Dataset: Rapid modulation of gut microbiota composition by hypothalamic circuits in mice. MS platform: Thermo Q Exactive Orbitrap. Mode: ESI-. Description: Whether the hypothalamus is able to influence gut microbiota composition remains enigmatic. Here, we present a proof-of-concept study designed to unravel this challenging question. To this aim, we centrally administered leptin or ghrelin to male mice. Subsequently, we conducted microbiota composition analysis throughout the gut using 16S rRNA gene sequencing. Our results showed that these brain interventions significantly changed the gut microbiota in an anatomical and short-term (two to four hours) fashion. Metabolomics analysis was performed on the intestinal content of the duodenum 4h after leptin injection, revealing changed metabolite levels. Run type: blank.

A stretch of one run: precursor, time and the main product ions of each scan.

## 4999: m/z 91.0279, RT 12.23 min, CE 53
{"ms2": {"55.447": 89, "71.099": 90, "72.321": 90, "82.303": 100}}

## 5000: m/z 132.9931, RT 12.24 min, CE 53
{"ms2": {"68.996": 100, "111.866": 8, "112.987": 16, "121.135": 11}}

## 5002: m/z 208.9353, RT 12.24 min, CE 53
{"ms2": {"68.996": 100, "72.983": 54, "102.871": 67, "182.869": 65, "197.238": 77}}

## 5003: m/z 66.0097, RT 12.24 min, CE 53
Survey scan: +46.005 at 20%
{"ms2": {"60.987": 3, "66.010": 100}}

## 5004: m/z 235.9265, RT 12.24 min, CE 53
{"ms2": {"61.988": 100, "91.990": 5, "158.055": 3}}

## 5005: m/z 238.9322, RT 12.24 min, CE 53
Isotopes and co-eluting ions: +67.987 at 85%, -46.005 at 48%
{"ms2": {"58.890": 97, "91.991": 100, "178.836": 84, "193.064": 92, "202.870": 78, "215.011": 96}}

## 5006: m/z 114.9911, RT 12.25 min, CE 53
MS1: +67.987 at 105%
{"ms2": {"53.820": 34, "58.531": 39, "68.996": 100, "75.134": 34}}

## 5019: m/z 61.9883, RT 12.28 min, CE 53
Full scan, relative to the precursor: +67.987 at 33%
{"ms2": {"61.988": 100}}

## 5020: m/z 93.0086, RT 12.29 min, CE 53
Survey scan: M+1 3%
{"ms2": {"64.172": 48, "65.015": 81, "67.226": 45, "80.628": 51, "93.011": 100}}

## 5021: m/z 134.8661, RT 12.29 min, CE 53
{"ms2": {"58.611": 2, "67.420": 2, "73.921": 2, "77.220": 2, "91.989": 3, "134.867": 100}}

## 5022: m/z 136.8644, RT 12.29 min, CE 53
{"ms2": {"88.061": 6, "91.991": 11, "93.036": 19, "136.864": 100}}

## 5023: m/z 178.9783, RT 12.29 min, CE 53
{"ms2": {"63.895": 10, "84.991": 100, "95.092": 11, "101.931": 11}}

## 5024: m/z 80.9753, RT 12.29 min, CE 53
{"ms2": {"52.282": 70, "71.997": 82, "77.324": 100}}

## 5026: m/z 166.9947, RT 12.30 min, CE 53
{"ms2": {"65.053": 31, "68.996": 100, "76.584": 25, "117.398": 27, "131.949": 28, "154.389": 31}}

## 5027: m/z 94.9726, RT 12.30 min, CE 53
{"ms2": {"51.164": 76, "55.262": 67, "59.209": 74, "61.390": 88, "68.014": 100}}

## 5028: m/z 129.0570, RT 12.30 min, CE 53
{"ms2": {"57.442": 15, "61.988": 29, "63.799": 15, "84.944": 100, "91.990": 19, "99.308": 18}}

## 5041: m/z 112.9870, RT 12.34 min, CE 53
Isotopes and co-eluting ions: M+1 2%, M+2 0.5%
{"ms2": {"68.996": 100, "112.987": 4}}

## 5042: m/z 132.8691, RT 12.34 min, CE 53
{"ms2": {"68.966": 2, "68.996": 29, "105.051": 2, "112.987": 2, "132.869": 100}}

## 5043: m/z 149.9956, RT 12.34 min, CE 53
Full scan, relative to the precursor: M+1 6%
{"ms2": {"58.006": 49, "85.896": 51, "91.990": 50, "111.084": 55, "149.995": 100}}

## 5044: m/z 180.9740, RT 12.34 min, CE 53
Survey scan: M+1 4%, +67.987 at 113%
{"ms2": {"68.996": 30, "81.092": 15, "83.026": 100, "91.989": 29, "112.987": 41}}

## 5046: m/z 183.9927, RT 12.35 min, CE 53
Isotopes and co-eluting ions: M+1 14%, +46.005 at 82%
{"ms2": {"68.996": 100, "69.999": 48, "91.991": 7, "107.943": 5, "112.988": 6, "113.991": 14, "137.907": 8, "156.039": 7}}

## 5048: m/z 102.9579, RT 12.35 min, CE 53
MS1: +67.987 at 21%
{"ms2": {"59.014": 100, "60.421": 47, "61.988": 89, "80.666": 52}}

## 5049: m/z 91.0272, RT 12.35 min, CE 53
{"ms2": {"50.073": 72, "59.441": 91, "63.033": 96, "80.406": 100, "80.417": 94}}

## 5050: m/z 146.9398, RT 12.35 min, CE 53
{"ms2": {"61.988": 100}}

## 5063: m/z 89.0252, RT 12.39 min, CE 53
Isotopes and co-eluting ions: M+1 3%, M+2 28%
{"ms2": {"56.673": 4, "58.620": 4, "60.502": 4, "60.989": 4, "61.145": 5, "73.530": 5, "89.025": 100}}

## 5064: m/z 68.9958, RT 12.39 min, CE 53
{"ms2": {"51.372": 100, "52.536": 88, "54.810": 83, "57.097": 85, "59.461": 84, "59.735": 86, "60.670": 86, "63.105": 94, "66.991": 86, "67.004": 91}}

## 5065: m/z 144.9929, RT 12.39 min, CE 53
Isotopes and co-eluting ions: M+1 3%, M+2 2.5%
{"ms2": {"55.974": 13, "78.966": 95, "80.996": 100, "91.988": 20, "91.993": 27, "98.973": 66}}

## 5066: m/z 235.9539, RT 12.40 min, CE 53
{"ms2": {"61.988": 100}}

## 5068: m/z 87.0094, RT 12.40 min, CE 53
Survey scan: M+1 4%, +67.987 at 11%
{"ms2": {"54.231": 30, "67.381": 29, "84.617": 32, "87.010": 100}}

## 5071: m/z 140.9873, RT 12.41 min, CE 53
{"ms2": {"68.996": 100, "69.005": 29, "77.492": 34, "94.222": 32}}

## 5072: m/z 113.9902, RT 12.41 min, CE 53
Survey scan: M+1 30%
{"ms2": {"52.074": 13, "68.996": 100, "69.999": 92, "80.820": 15}}

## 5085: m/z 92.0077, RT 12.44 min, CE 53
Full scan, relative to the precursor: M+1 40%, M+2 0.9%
{"ms2": {"51.686": 89, "52.800": 87, "57.098": 99, "57.985": 88, "61.403": 100, "68.590": 98, "76.257": 97}}

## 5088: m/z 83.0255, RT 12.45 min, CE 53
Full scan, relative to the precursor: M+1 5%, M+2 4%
{"ms2": {"50.070": 8, "77.346": 6, "83.026": 100}}

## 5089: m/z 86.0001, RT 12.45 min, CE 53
{"ms2": {"57.791": 13, "58.464": 12, "75.376": 12, "86.000": 100}}

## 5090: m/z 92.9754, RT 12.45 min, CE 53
{"ms2": {"65.014": 100, "73.005": 33}}

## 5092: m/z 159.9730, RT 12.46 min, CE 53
{"ms2": {"50.996": 4, "61.988": 100, "74.963": 5, "151.822": 6}}

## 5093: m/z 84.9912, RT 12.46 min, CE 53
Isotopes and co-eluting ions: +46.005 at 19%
{"ms2": {"53.087": 13, "69.513": 17, "84.991": 100}}

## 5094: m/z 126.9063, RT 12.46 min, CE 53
{"ms2": {"51.500": 5, "65.350": 5, "70.146": 6, "70.326": 6, "77.620": 5, "82.947": 66, "110.145": 7, "123.367": 6, "126.906": 100}}

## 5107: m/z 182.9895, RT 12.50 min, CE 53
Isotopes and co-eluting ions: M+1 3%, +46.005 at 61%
{"ms2": {"68.996": 100, "112.987": 31}}

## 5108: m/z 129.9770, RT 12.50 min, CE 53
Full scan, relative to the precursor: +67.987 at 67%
{"ms2": {"61.988": 100, "91.990": 3}}

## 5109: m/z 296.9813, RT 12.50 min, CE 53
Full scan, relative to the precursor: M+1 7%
{"ms2": {"68.996": 100, "112.987": 13, "214.915": 42, "232.924": 9}}

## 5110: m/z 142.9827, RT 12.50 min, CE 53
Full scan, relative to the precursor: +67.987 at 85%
{"ms2": {"51.266": 54, "51.588": 62, "54.525": 58, "56.846": 63, "58.476": 67, "98.908": 100}}

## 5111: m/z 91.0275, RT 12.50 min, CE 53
{"ms2": {"55.677": 71, "62.526": 100, "83.645": 99}}

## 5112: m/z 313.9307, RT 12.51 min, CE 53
{"ms2": {"50.253": 4, "50.628": 4, "51.407": 4, "61.988": 100, "62.443": 5, "63.453": 4, "97.924": 6, "120.182": 5}}

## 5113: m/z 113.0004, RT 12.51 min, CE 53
{"ms2": {"68.996": 100}}

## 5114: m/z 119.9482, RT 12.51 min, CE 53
{"ms2": {"61.988": 100, "67.939": 7, "112.152": 8, "117.868": 8}}

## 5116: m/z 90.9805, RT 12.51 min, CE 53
{"ms2": {"72.462": 100, "74.156": 98, "74.226": 86}}

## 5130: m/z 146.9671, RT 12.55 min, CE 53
{"ms2": {"61.988": 100}}

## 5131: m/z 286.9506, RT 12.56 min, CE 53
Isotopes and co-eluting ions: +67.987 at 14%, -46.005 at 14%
{"ms2": {"68.948": 5, "68.996": 100, "91.990": 7, "112.987": 8, "154.949": 5, "174.795": 4, "214.914": 27, "232.925": 9}}

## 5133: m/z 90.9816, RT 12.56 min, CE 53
{"ms2": {"57.028": 72, "57.688": 72, "62.352": 63, "63.129": 100, "70.986": 80, "72.101": 86}}

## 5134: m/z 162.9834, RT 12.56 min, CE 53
{"ms2": {"51.195": 33, "82.304": 41, "91.992": 88, "106.751": 38, "118.994": 100, "133.966": 47}}

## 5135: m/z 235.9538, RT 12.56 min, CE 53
{"ms2": {"61.988": 100, "91.989": 5, "93.074": 3, "190.915": 4}}

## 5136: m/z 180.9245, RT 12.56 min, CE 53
{"ms2": {"50.948": 20, "68.996": 52, "83.026": 100, "91.991": 71, "92.921": 52, "112.988": 78}}

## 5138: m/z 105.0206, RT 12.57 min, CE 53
{"ms2": {"59.014": 100, "62.715": 17, "64.817": 22, "70.133": 23, "87.263": 19, "90.517": 20, "91.992": 33}}

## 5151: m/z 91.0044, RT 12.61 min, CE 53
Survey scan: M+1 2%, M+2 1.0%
{"ms2": {"54.581": 86, "64.883": 100, "77.300": 98}}

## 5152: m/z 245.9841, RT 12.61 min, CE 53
{"ms2": {"61.988": 100}}

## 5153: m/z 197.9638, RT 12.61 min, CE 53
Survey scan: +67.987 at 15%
{"ms2": {"61.988": 100, "68.996": 33, "91.990": 4, "103.978": 7, "112.988": 8}}

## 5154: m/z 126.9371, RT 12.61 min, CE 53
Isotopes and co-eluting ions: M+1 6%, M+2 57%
{"ms2": {"82.947": 100, "91.993": 15}}

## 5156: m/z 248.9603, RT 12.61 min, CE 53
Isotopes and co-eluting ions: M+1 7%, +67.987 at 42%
{"ms2": {"91.993": 85, "112.988": 100, "156.884": 65}}

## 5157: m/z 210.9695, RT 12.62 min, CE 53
{"ms2": {"68.996": 100, "77.099": 5, "112.987": 9, "154.948": 7}}

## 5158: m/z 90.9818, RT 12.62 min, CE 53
{"ms2": {"67.309": 90, "70.104": 100, "74.319": 98}}

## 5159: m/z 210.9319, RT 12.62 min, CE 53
{"ms2": {"68.996": 100, "89.942": 6, "91.992": 8, "112.987": 14, "124.009": 6, "154.949": 9}}

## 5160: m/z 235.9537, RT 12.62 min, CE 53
{"ms2": {"56.919": 8, "61.988": 100, "91.991": 17, "188.214": 8}}

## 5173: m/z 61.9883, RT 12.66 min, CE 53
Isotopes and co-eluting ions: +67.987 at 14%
{"ms2": {"61.988": 100}}

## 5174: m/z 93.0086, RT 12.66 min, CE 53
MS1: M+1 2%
{"ms2": {"61.055": 30, "65.015": 100, "65.999": 49, "76.957": 38, "93.010": 85}}

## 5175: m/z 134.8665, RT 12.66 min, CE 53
{"ms2": {"65.161": 2, "66.451": 2, "67.746": 3, "78.188": 3, "91.993": 4, "134.867": 100}}

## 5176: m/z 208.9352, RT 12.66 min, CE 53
{"ms2": {"52.469": 26, "68.996": 100, "70.579": 25, "70.749": 27, "76.603": 26, "88.536": 30, "154.949": 49}}

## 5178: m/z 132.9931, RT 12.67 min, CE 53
{"ms2": {"68.996": 100, "112.987": 15, "119.131": 8}}

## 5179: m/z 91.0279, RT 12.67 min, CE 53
{"ms2": {"56.439": 89, "58.854": 78, "59.668": 87, "60.211": 84, "62.433": 88, "70.888": 100}}

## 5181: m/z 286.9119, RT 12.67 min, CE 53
{"ms2": {"68.996": 100, "91.990": 8, "112.987": 13, "154.949": 7, "214.915": 42, "232.926": 8, "240.885": 5}}

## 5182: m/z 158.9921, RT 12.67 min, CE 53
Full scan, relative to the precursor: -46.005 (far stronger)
{"ms2": {"61.988": 22, "68.996": 100, "91.992": 41, "92.926": 18, "130.874": 18}}

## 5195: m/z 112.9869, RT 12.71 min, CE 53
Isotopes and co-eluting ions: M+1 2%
{"ms2": {"68.996": 100, "112.987": 4}}

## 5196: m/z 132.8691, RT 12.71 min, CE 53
{"ms2": {"68.996": 39, "91.023": 3, "91.991": 4, "112.987": 4, "132.869": 100}}

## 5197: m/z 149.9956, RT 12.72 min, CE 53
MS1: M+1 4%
{"ms2": {"72.892": 40, "75.923": 35, "83.979": 37, "106.006": 86, "143.078": 38, "149.996": 100}}

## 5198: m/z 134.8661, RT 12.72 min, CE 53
{"ms2": {"53.012": 2, "55.064": 2, "64.978": 3, "85.940": 3, "91.991": 4, "134.867": 100}}

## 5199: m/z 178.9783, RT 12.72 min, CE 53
{"ms2": {"51.634": 7, "61.131": 7, "84.991": 100, "89.372": 7, "91.990": 9, "162.539": 8, "176.890": 8}}

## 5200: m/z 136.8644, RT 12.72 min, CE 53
{"ms2": {"55.966": 9, "91.991": 10, "93.036": 29, "136.864": 100}}

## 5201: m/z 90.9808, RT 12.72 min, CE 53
{"ms2": {"50.078": 100, "50.466": 90, "62.161": 90, "62.477": 95}}

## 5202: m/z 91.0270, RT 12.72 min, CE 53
{"ms2": {"69.217": 90, "81.387": 92, "86.118": 100, "86.716": 100}}

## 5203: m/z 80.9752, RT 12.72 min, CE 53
{"ms2": {"54.375": 85, "62.059": 95, "72.173": 100, "73.276": 95}}

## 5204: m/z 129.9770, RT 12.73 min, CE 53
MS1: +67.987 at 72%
{"ms2": {"50.446": 7, "57.927": 8, "61.988": 100, "72.076": 7, "73.556": 8}}

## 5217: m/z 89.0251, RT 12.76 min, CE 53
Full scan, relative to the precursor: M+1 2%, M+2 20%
{"ms2": {"52.584": 4, "61.884": 4, "72.859": 4, "82.037": 5, "89.025": 100}}

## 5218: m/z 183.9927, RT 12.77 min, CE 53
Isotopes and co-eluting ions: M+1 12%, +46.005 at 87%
{"ms2": {"68.996": 100, "69.999": 46, "112.987": 11, "113.990": 20, "137.906": 7, "142.835": 4}}

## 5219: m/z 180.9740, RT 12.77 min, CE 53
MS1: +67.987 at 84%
{"ms2": {"65.033": 21, "68.996": 29, "83.022": 19, "83.026": 100, "92.921": 47, "112.987": 27, "165.862": 21}}

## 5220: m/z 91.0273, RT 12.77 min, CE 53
{"ms2": {"51.952": 96, "52.929": 83, "55.297": 90, "73.223": 93, "79.951": 90, "85.355": 100, "88.293": 98}}

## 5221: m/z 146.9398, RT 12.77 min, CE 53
{"ms2": {"61.988": 100}}

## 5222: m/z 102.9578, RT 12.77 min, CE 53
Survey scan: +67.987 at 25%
{"ms2": {"59.014": 100, "61.989": 54, "86.972": 30, "91.989": 45, "91.993": 55, "95.891": 29}}

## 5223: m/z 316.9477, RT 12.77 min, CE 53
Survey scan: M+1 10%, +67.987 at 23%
{"ms2": {"61.988": 47, "67.937": 50, "79.900": 47, "91.989": 96, "91.994": 100, "92.921": 98, "112.987": 61, "177.901": 54}}

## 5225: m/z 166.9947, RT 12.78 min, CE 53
{"ms2": {"66.221": 19, "68.996": 100, "85.710": 29, "87.313": 22, "89.170": 23, "91.991": 24, "99.359": 27, "127.791": 20, "142.492": 23}}

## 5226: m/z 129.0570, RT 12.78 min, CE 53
{"ms2": {"72.604": 13, "75.026": 20, "84.944": 100, "107.220": 18, "109.244": 18, "117.490": 14, "119.425": 15}}

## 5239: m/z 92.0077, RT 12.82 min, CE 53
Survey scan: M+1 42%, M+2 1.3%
{"ms2": {"52.689": 74, "53.439": 100, "70.840": 94, "75.163": 88}}

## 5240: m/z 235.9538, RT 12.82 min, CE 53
{"ms2": {"61.988": 100}}

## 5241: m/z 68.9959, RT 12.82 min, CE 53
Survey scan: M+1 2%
{"ms2": {"52.917": 100}}

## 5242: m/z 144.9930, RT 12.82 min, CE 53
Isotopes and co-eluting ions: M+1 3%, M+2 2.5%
{"ms2": {"78.966": 64, "80.996": 100, "91.990": 27, "91.995": 16, "96.978": 21, "98.967": 17, "98.973": 59, "117.064": 15}}

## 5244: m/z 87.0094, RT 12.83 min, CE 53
{"ms2": {"51.850": 44, "52.607": 37, "67.830": 41, "83.604": 44, "87.010": 100}}

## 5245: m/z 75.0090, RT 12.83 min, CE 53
{"ms2": {"57.425": 4, "72.993": 6, "75.009": 100}}

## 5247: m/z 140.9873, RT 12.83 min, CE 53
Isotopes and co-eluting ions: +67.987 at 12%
{"ms2": {"56.701": 24, "58.883": 23, "64.547": 28, "68.996": 100, "85.371": 25, "86.322": 26, "100.691": 28, "135.692": 24}}

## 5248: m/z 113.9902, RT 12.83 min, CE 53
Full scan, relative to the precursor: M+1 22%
{"ms2": {"52.015": 12, "68.996": 98, "69.999": 100, "91.990": 15, "92.940": 15, "101.925": 15}}

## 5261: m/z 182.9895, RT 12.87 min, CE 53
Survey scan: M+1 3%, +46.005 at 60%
{"ms2": {"68.996": 100, "112.987": 30}}

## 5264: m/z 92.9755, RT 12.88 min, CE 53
{"ms2": {"50.032": 38, "65.015": 100, "65.999": 43, "71.948": 36}}

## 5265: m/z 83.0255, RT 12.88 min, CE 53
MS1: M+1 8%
{"ms2": {"65.255": 6, "75.452": 7, "76.106": 7, "77.532": 7, "83.025": 100}}

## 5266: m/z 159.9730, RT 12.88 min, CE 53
{"ms2": {"61.988": 100, "110.331": 4, "150.895": 3}}

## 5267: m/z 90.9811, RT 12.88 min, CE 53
{"ms2": {"50.450": 62, "55.491": 94, "57.442": 85, "61.489": 77, "72.859": 100, "76.392": 89}}

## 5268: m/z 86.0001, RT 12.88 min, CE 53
{"ms2": {"54.836": 13, "71.068": 14, "73.410": 14, "86.000": 100}}

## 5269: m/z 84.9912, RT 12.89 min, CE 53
{"ms2": {"54.764": 14, "63.435": 15, "70.094": 19, "71.794": 20, "75.283": 14, "84.991": 100}}

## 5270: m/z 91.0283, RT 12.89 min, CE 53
{"ms2": {"50.682": 90, "51.194": 95, "59.849": 88, "75.996": 100}}

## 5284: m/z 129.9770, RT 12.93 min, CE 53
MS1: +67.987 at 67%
{"ms2": {"61.988": 100}}

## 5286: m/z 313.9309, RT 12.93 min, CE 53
{"ms2": {"61.988": 100}}

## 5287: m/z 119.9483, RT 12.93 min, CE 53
{"ms2": {"51.765": 5, "53.532": 6, "58.770": 6, "61.988": 100, "92.804": 6}}

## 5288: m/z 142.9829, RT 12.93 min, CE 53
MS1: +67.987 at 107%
{"ms2": {"63.632": 50, "66.301": 56, "75.009": 100, "79.716": 59, "120.626": 70}}

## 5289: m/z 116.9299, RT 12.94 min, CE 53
{"ms2": {"54.756": 9, "57.392": 9, "67.643": 10, "77.265": 11, "83.511": 11, "99.927": 100, "102.346": 11, "116.930": 51}}

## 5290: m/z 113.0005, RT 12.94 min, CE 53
{"ms2": {"68.996": 100}}

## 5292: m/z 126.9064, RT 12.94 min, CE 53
{"ms2": {"56.817": 6, "63.872": 7, "64.600": 6, "65.166": 5, "82.947": 100, "91.993": 8, "126.906": 79}}

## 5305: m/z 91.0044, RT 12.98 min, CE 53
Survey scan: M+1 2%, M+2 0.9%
{"ms2": {"53.783": 69, "69.641": 76, "74.542": 100}}

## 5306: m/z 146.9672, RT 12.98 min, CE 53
{"ms2": {"61.988": 100}}

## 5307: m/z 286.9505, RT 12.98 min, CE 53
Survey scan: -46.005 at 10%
{"ms2": {"68.996": 100, "79.868": 3, "112.987": 12, "135.089": 3, "154.949": 7, "214.916": 31, "232.925": 8}}

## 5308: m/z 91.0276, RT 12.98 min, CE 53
{"ms2": {"59.463": 86, "69.701": 93, "72.993": 100, "88.616": 93}}

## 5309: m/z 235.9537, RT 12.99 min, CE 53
{"ms2": {"61.988": 100, "63.993": 6, "77.870": 3, "91.989": 6, "91.994": 4, "184.872": 4}}
